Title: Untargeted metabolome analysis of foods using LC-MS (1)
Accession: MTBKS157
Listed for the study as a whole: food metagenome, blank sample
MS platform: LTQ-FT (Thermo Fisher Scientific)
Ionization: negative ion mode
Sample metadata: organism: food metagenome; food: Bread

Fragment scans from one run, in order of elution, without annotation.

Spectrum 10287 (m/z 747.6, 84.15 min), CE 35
strong (>30%): 687.6

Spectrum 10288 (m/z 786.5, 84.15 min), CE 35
strong (>30%): 699.5
medium (5-30%): 283.4 419.3 456.2
weak (<5%): 279.4 281.4 415.3 417.4 437.3 454.3 455.2

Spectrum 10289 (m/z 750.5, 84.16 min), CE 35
strong (>30%): 690.6 691.5

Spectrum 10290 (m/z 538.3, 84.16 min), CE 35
strong (>30%): 478.3
weak (<5%): 501.9

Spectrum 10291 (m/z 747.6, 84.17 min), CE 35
strong (>30%): 689.7
medium (5-30%): 689.0
weak (<5%): 662.6

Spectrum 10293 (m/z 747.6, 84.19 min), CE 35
strong (>30%): 687.6

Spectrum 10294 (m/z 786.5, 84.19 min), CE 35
strong (>30%): 699.4
medium (5-30%): 283.4 419.3
weak (<5%): 279.3 281.4 415.3 417.3 437.3 456.3

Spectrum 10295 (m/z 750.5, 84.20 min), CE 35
strong (>30%): 690.6 691.5

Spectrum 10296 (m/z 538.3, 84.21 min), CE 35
strong (>30%): 478.3

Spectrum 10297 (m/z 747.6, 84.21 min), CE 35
strong (>30%): 688.6
medium (5-30%): 687.7
weak (<5%): 661.6

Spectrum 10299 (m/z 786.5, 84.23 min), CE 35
strong (>30%): 699.4
medium (5-30%): 283.4 419.4
weak (<5%): 281.3 415.3 417.3 437.3 456.4

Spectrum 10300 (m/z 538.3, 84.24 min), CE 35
strong (>30%): 478.3

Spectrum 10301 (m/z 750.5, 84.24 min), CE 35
strong (>30%): 691.5
medium (5-30%): 690.5

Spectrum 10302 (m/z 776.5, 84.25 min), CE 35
strong (>30%): 716.5

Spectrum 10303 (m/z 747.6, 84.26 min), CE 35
strong (>30%): 688.6
medium (5-30%): 687.7

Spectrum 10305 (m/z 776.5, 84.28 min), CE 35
strong (>30%): 716.4
weak (<5%): 688.6

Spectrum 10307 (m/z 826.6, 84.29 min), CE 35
strong (>30%): 766.4

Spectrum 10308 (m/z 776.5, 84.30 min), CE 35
strong (>30%): 717.5
medium (5-30%): 687.6 716.4

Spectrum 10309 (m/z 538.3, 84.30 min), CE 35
strong (>30%): 478.3 479.3

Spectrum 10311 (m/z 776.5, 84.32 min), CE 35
strong (>30%): 716.5

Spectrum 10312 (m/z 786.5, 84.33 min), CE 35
strong (>30%): 699.5 700.4
medium (5-30%): 283.4 417.3 419.3 420.3
weak (<5%): 279.4 281.4 284.3 415.3 418.3 437.4 456.2 457.2

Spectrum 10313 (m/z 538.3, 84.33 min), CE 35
strong (>30%): 478.4
medium (5-30%): 479.3

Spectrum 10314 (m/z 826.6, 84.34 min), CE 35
strong (>30%): 766.5

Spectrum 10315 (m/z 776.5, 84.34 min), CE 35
strong (>30%): 716.5 717.5
medium (5-30%): 687.7

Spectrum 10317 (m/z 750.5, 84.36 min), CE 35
strong (>30%): 689.8 690.5

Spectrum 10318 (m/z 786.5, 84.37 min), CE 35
strong (>30%): 699.5 700.4
medium (5-30%): 283.3 417.3 419.3 420.4
weak (<5%): 279.4 281.4 284.4 415.3 418.5 437.4

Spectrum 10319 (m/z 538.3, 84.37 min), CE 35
strong (>30%): 478.4 479.3

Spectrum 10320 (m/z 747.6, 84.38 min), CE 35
strong (>30%): 689.6
weak (<5%): 687.6

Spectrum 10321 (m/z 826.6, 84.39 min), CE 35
strong (>30%): 766.4

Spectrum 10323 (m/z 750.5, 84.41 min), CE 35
strong (>30%): 689.7 690.5

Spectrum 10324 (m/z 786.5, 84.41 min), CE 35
strong (>30%): 699.5 700.4
medium (5-30%): 283.4 415.3 419.3 420.4 437.3
weak (<5%): 279.3 281.3 284.4 416.2 417.3 418.4

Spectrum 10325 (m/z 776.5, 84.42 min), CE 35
strong (>30%): 716.5 717.5
medium (5-30%): 687.6
weak (<5%): 689.2

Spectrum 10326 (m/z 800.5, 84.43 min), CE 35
strong (>30%): 740.5
weak (<5%): 713.4

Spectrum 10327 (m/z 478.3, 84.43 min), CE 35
strong (>30%): 253.2
weak (<5%): 224.1 242.1

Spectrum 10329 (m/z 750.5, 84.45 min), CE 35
strong (>30%): 689.8 690.5

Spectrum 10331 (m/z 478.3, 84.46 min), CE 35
strong (>30%): 253.2
weak (<5%): 224.1 242.1

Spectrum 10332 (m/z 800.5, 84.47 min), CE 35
strong (>30%): 740.4
weak (<5%): 699.3 713.6

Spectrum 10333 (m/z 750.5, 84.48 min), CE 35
strong (>30%): 692.6
medium (5-30%): 690.4 691.4

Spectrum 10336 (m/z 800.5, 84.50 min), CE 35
strong (>30%): 740.4
weak (<5%): 699.5 713.4

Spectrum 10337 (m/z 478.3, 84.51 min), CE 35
strong (>30%): 253.2
weak (<5%): 224.0

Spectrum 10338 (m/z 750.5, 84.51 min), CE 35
strong (>30%): 691.5 692.5
medium (5-30%): 690.6
weak (<5%): 678.6

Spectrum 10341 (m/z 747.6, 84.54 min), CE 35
strong (>30%): 687.6

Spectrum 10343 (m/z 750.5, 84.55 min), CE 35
strong (>30%): 692.6
medium (5-30%): 690.6 691.5
weak (<5%): 305.1

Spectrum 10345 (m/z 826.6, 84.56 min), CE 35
strong (>30%): 766.5 767.5
weak (<5%): 281.4

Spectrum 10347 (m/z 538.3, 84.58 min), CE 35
strong (>30%): 478.3

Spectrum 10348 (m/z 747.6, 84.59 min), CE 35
strong (>30%): 687.6

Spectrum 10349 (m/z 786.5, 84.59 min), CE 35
strong (>30%): 699.4
medium (5-30%): 283.4 419.3
weak (<5%): 279.3 281.3 415.2 417.2 437.4

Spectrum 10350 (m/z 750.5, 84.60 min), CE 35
strong (>30%): 690.5 691.5

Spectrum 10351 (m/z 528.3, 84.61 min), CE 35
strong (>30%): 478.4
medium (5-30%): 467.4
weak (<5%): 468.3

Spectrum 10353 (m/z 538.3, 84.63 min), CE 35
strong (>30%): 478.3

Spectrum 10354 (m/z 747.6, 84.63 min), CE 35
strong (>30%): 687.6

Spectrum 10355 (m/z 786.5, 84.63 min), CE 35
strong (>30%): 699.4
medium (5-30%): 283.4 419.3
weak (<5%): 279.3 281.4 415.4 417.3 437.3

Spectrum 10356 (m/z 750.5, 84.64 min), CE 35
strong (>30%): 690.5 691.5
weak (<5%): 255.3

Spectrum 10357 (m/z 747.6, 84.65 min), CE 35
strong (>30%): 688.7
medium (5-30%): 687.7
weak (<5%): 661.4

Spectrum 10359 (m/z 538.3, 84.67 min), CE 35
strong (>30%): 478.3

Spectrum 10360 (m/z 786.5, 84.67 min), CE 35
strong (>30%): 699.4
medium (5-30%): 283.3 419.4
weak (<5%): 279.3 281.3 415.2 417.4 437.3

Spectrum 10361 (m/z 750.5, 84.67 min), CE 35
strong (>30%): 691.5
medium (5-30%): 690.6

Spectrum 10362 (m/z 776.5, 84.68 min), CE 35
strong (>30%): 716.4
weak (<5%): 688.5

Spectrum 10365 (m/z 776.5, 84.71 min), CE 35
strong (>30%): 716.4
weak (<5%): 688.5

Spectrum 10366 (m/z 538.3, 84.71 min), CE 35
strong (>30%): 478.3
medium (5-30%): 479.4

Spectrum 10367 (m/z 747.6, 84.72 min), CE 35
strong (>30%): 688.5
weak (<5%): 661.5

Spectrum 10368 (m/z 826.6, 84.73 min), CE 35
strong (>30%): 766.4

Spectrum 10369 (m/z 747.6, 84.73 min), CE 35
strong (>30%): 689.6
medium (5-30%): 688.9
weak (<5%): 662.4

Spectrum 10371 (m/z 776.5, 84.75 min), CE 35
strong (>30%): 716.4

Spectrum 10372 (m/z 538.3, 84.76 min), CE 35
strong (>30%): 478.4
medium (5-30%): 479.4

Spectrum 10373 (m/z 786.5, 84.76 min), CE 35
strong (>30%): 699.5 700.5
medium (5-30%): 283.4 417.4 419.3 420.4
weak (<5%): 279.3 281.3 284.4 415.3 416.6 418.4 437.3

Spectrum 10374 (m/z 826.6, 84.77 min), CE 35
strong (>30%): 766.5

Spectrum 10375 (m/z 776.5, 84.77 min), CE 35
strong (>30%): 716.6 717.6
weak (<5%): 687.7

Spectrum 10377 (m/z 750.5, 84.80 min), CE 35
strong (>30%): 689.8 690.5

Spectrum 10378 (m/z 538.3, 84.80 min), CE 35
strong (>30%): 478.3
medium (5-30%): 479.3

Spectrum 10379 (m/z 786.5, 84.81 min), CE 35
strong (>30%): 699.5 700.4
medium (5-30%): 283.4 417.3 419.3 420.4
weak (<5%): 279.2 284.2 415.2 418.5 437.4

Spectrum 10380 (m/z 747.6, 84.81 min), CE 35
strong (>30%): 689.6
medium (5-30%): 689.0

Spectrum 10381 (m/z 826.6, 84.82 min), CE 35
strong (>30%): 766.4

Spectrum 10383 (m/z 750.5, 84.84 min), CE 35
strong (>30%): 689.8 690.5
weak (<5%): 688.9
